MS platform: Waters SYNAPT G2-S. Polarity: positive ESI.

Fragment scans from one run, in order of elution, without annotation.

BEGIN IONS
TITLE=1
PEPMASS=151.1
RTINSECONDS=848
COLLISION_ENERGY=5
151.1 100
151.1 98
84.1 55
134.0 33
132.0 31
67.1 30
76.0 29
113.0 29
96.1 28
111.1 26
70.1 25
111.1 25
96.1 22
105.5 17
96.1 16
110.1 16
149.3 16
END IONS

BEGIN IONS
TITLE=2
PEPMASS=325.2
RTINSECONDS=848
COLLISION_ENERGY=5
325.2 100
139.1 80
255.2 68
73.9 45
92.3 38
225.2 27
59.1 24
87.6 23
307.2 23
325.2 23
93.9 22
299.1 22
325.3 22
179.2 20
188.1 20
270.2 20
109.2 18
112.1 18
295.2 17
325.3 17
END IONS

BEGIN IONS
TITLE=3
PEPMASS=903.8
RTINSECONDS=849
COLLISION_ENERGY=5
203.4 100
903.7 56
903.8 48
257.5 30
204.7 28
295.2 26
734.2 25
798.6 23
557.0 22
470.6 21
264.0 21
443.6 21
179.2 20
213.8 20
634.4 20
847.6 20
53.8 19
220.5 19
120.5 19
478.4 19
300.0 18
338.5 18
END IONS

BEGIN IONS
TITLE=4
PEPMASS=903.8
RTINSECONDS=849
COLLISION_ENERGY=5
903.8 100
346.9 93
175.4 62
903.7 55
897.5 52
404.8 42
393.0 41
695.2 40
564.9 37
590.6 34
116.7 32
888.3 32
196.5 31
326.3 30
357.8 30
826.0 30
609.2 28
66.9 26
333.7 25
684.6 24
717.5 24
878.8 24
END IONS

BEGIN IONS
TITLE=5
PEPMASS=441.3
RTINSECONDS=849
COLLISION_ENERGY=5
441.3 100
129.2 61
120.2 46
224.0 46
253.2 46
125.5 43
215.5 43
305.8 43
412.3 43
330.8 42
428.3 42
290.7 39
406.2 36
340.4 34
66.2 33
379.7 32
433.2 31
99.0 31
185.1 31
269.1 31
381.0 29
429.6 29
END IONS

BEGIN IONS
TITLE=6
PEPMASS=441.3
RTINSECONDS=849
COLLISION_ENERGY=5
441.3 100
441.3 73
171.8 61
275.5 58
316.2 55
77.8 38
349.2 37
57.9 34
244.6 31
321.2 31
233.2 30
264.8 30
380.6 27
107.2 25
150.5 25
287.3 25
317.2 25
437.7 25
378.3 24
129.6 23
377.7 23
158.5 21
END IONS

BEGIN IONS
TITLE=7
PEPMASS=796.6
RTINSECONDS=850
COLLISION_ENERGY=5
796.6 100
227.2 54
264.8 12
81.2 11
228.2 9
317.8 8
371.9 6
91.6 6
309.4 6
220.6 6
69.3 6
259.2 6
292.8 5
654.1 5
660.1 5
339.1 5
126.1 5
445.8 5
305.2 5
672.5 5
321.7 4
599.2 4
END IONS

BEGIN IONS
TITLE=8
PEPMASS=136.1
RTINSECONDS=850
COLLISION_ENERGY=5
99.0 100
109.0 72
END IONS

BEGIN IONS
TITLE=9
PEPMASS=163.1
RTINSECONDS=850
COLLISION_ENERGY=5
163.1 100
121.0 35
163.1 33
137.1 33
163.0 32
119.1 31
110.1 18
95.0 17
86.7 14
97.1 14
99.1 14
123.1 14
163.4 14
119.4 13
125.1 13
112.2 11
82.0 11
135.9 11
END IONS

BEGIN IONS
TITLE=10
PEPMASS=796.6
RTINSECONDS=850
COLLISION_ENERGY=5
796.6 100
796.6 42
227.2 31
657.3 4
709.6 4
796.6 4
83.1 4
657.8 4
521.6 3
757.2 3
501.7 3
303.8 2
664.5 2
666.4 2
757.5 2
228.2 2
313.6 2
452.5 2
593.1 2
629.0 2
740.3 2
228.2 2
END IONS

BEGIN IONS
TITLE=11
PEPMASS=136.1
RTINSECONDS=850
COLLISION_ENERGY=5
136.1 100
55.0 74
125.7 70
95.0 48
123.1 28
131.4 28
END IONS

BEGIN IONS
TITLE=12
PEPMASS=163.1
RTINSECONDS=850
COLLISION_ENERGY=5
122.1 100
135.2 95
163.1 87
68.0 61
141.0 34
104.8 31
62.2 28
95.1 26
110.1 24
END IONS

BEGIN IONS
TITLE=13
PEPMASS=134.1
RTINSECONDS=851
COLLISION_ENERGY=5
98.1 100
134.1 94
84.3 73
91.2 67
70.3 47
58.3 40
75.4 35
118.4 32
70.2 31
94.2 31
130.0 31
72.7 29
90.4 29
56.2 28
73.9 28
60.9 26
99.8 26
126.9 26
54.3 26
75.9 25
69.7 25
73.0 22
END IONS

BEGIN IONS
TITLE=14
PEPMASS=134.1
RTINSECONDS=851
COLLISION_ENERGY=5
96.1 100
134.1 93
109.1 39
103.6 35
70.4 33
END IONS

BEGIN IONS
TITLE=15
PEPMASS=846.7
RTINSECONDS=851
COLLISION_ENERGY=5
846.7 100
147.1 95
605.8 66
109.9 64
82.8 60
613.1 59
408.7 54
846.7 52
813.4 51
544.8 49
458.3 47
759.1 46
689.0 42
353.1 41
102.3 40
571.5 39
785.9 39
819.6 38
388.7 36
295.7 35
81.9 34
110.6 34
END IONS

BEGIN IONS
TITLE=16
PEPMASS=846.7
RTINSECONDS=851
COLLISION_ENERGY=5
676.3 100
846.7 99
165.4 51
342.6 51
281.1 49
314.0 49
553.0 49
624.8 48
199.1 45
670.3 45
461.8 44
472.9 44
566.6 38
769.2 38
336.2 36
680.7 35
653.1 34
830.7 34
204.6 32
560.6 31
141.6 29
796.6 29
END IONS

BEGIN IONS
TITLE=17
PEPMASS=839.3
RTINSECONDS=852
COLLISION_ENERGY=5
808.5 100
839.3 99
502.9 87
740.2 76
204.4 71
818.8 63
95.1 62
304.4 61
177.3 59
289.5 59
61.2 57
128.7 57
796.6 57
391.0 56
403.7 56
505.3 56
609.6 55
226.8 52
98.1 50
832.8 50
106.3 49
109.8 49
END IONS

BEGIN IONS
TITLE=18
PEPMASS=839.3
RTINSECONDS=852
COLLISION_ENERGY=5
839.3 100
311.7 46
602.6 45
86.2 40
495.6 40
127.4 39
823.0 37
268.6 34
768.5 34
310.5 32
809.4 32
77.4 30
742.4 28
797.6 28
545.7 27
576.5 26
502.2 25
613.1 25
764.8 25
700.8 24
672.2 24
583.0 23
END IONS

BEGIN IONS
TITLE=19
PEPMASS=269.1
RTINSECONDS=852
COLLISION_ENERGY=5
269.1 100
241.1 47
82.7 41
241.1 37
269.1 24
213.0 22
198.7 16
100.4 15
99.1 14
269.2 14
183.2 13
174.9 12
67.4 12
187.1 12
59.2 11
128.1 11
175.4 11
141.1 11
246.1 11
156.7 10
226.3 10
159.8 10
END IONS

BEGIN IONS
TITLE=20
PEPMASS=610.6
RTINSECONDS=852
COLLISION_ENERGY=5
610.6 100
89.3 40
188.5 36
290.3 30
417.1 29
244.6 27
104.0 27
536.0 26
238.1 24
141.9 22
410.1 22
182.1 20
278.5 20
283.3 20
575.0 17
340.7 17
506.2 16
349.9 15
278.8 14
596.5 14
563.1 13
101.6 12
END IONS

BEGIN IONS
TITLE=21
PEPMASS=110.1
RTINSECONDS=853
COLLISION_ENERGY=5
87.6 100
87.7 22
110.1 12
62.8 10
53.0 9
END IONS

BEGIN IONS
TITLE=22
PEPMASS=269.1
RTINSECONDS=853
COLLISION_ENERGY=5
269.1 100
241.1 25
102.9 7
161.1 7
240.1 6
207.1 6
243.1 6
216.6 5
197.1 4
53.1 4
213.0 4
93.5 4
170.1 4
191.8 4
223.1 4
254.1 4
226.7 4
158.1 3
213.0 3
55.9 3
184.0 3
END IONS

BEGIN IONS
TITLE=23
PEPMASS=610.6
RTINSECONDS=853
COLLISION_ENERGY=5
610.6 100
610.3 30
256.2 26
475.4 23
610.6 21
415.0 16
581.9 16
366.1 16
372.7 14
283.3 12
466.2 12
610.3 11
202.2 10
292.8 10
428.5 10
283.4 9
356.2 9
579.4 9
END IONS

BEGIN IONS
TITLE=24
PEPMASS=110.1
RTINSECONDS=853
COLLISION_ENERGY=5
110.1 100
105.3 75
66.0 72
110.1 26
62.6 25
110.2 22
END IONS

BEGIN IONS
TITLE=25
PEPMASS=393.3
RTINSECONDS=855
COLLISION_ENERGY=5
76.9 100
393.3 93
263.8 65
314.8 41
143.9 40
393.3 39
346.0 35
165.8 31
128.6 29
318.3 29
285.8 28
219.4 27
278.6 26
142.6 23
335.2 23
107.6 22
322.7 22
170.3 22
371.6 22
197.5 20
175.9 20
378.2 20
END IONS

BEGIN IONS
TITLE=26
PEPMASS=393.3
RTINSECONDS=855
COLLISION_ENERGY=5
393.3 100
368.1 67
376.2 67
80.2 61
316.4 59
387.1 59
227.0 57
393.3 55
225.1 49
348.0 49
348.3 49
263.7 43
357.5 39
354.6 37
307.4 35
189.1 33
293.2 33
130.5 29
141.0 29
330.2 29
354.1 29
378.2 29
END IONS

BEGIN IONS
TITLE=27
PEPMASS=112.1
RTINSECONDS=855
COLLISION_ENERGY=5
112.1 100
59.5 50
53.3 34
74.9 33
50.7 33
91.3 32
51.0 32
96.2 32
64.3 31
65.0 29
111.8 29
89.3 28
81.5 27
72.1 26
91.3 25
100.2 24
57.8 23
64.4 23
50.3 21
87.5 20
106.1 20
109.8 20
END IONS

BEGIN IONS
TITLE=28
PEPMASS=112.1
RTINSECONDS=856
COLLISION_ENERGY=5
112.1 100
70.1 86
81.1 55
112.1 55
END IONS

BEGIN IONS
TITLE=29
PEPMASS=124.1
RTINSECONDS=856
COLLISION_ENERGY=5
69.8 100
124.1 91
108.3 87
99.6 65
98.0 59
59.7 59
124.1 58
53.0 52
76.1 51
64.5 48
51.6 46
63.7 44
113.0 44
91.9 43
105.9 43
69.4 41
115.0 41
72.3 40
69.1 38
102.9 36
51.2 35
70.0 34
END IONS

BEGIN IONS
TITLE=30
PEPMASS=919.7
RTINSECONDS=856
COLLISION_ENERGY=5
919.7 100
725.6 71
431.0 57
858.1 57
337.8 50
908.3 47
746.2 41
856.5 40
378.2 39
431.5 38
649.5 37
388.6 30
439.9 30
663.4 30
86.4 30
131.6 29
161.7 29
721.4 29
588.0 28
372.6 27
200.5 26
476.9 26
END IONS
